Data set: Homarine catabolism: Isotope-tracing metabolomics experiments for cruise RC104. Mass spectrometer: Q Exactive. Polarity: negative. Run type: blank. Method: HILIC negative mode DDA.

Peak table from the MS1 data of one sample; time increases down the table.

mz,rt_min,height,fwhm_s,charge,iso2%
61.115,19.55,1.9e4,13,-,-
135.066,19.55,1.7e4,94,-,-
136.978,19.55,1.5e4,90,-,-
212.019,19.56,2.8e4,18,-,-
228.088,19.56,1.8e4,27,-,-
149.035,19.56,1.4e4,18,-,-
157.010,19.56,1.3e4,6,-,-
146.054,19.59,1.7e4,10,-,-
135.019,19.59,1.5e4,14,-,-
159.030,19.59,1.5e4,9,-,-
156.056,19.59,1.3e4,61,-,-
355.870,19.59,1.1e4,13,-,-
94.039,19.59,1.1e4,12,-,-
126.030,19.60,1.7e4,58,-,-
266.920,19.60,1.6e4,14,-,-
212.025,19.63,1.9e4,73,-,-
264.412,19.63,1.8e4,10,-,-
125.071,19.63,1.5e4,27,-,-
199.938,19.63,1.3e4,56,-,-
137.054,19.63,1.2e4,27,-,-
162.077,19.63,1.2e4,15,-,-
152.954,19.63,1.1e4,42,-,-
158.016,19.63,1.0e4,5,-,-
211.279,19.65,4.1e4,35,-,-
121.028,19.65,3.2e4,15,-,-
61.036,19.65,3.2e4,32,-,-
128.034,19.65,1.5e4,57,-,-
168.960,19.65,1.4e4,142,-,-
102.055,19.68,5.1e4,307,-,-
356.894,19.68,1.8e4,99,-,-
262.413,19.68,1.3e4,21,-,-
134.985,19.68,1.2e4,41,-,-
61.002,19.69,1.7e4,49,-,-
200.057,19.69,1.2e4,22,-,-
237.124,19.69,1.1e4,21,-,-
212.131,19.72,3.3e4,30,-,-
284.267,19.72,1.4e4,26,-,-
207.952,19.74,4.9e4,53,-,-
326.874,19.74,1.6e4,12,-,-
117.091,19.74,1.1e4,16,-,-
141.000,19.76,6.7e4,76,-,-
123.019,19.76,2.8e4,40,-,-
193.072,19.76,1.6e4,42,-,-
203.057,19.76,1.3e4,13,-,-
222.914,19.78,1.7e4,14,-,-
96.983,19.78,1.0e4,19,-,-
271.900,19.80,2.1e4,19,-,-
314.881,19.80,1.8e4,122,-,-
274.944,19.80,1.2e4,14,-,-
176.046,19.82,1.5e4,51,-,-
288.958,19.82,1.5e4,67,-,-
160.953,19.82,1.4e4,36,-,-
157.010,19.82,1.3e4,14,-,-
183.067,19.82,1.3e4,34,-,-
290.922,19.82,1.2e4,15,-,-
254.912,19.84,1.9e4,18,-,-
191.093,19.84,1.6e4,45,-,-
99.055,19.84,1.1e4,17,-,-
272.924,19.87,4.7e4,386,-,-
194.969,19.87,1.3e4,11,-,-
228.933,19.87,1.2e4,11,-,-
340.916,19.87,1.1e4,19,-,-
61.998,19.88,3.0e4,33,-,-
135.030,19.88,2.8e4,20,-,-
115.014,19.88,2.2e4,12,-,-
61.026,19.88,1.7e4,10,-,-
155.045,19.88,1.7e4,17,-,-
212.927,19.91,1.5e4,14,-,-
84.044,19.93,1.4e4,9,-,-
187.930,19.93,1.3e4,32,-,-
176.057,19.93,1.1e4,23,-,-
264.412,19.95,1.5e4,20,-,-
102.987,19.95,1.4e4,19,-,-
162.030,19.95,1.3e4,15,-,-
237.124,19.95,1.2e4,11,-,-
107.037,19.98,2.1e4,22,-,-
290.955,19.98,1.1e4,9,-,-
147.055,19.98,1.1e4,13,-,-
212.874,20.00,5.0e4,5,-,-
76.987,20.00,3.0e4,14,-,-
136.939,20.00,1.7e4,35,-,-
129.054,20.00,1.7e4,39,-,-
200.093,20.00,1.4e4,51,-,-
61.017,20.02,4.8e4,11,-,-
90.976,20.02,1.3e4,20,-,-
251.920,20.02,1.2e4,35,-,-
61.036,20.04,3.6e4,26,-,-
212.131,20.04,3.3e4,20,-,-
262.901,20.04,2.0e4,53,-,-
212.027,20.04,1.5e4,8,-,-
79.029,20.04,1.3e4,16,-,-
157.010,20.04,1.0e4,17,-,-
204.088,20.06,1.5e4,37,-,-
166.951,20.06,1.5e4,65,-,-
159.030,20.06,1.3e4,17,-,-
158.035,20.06,1.3e4,7,-,-
316.893,20.06,1.1e4,12,-,-
141.066,20.06,1.1e4,12,-,-
93.008,20.08,6.6e4,10,-,-
119.024,20.08,4.3e4,9,-,-
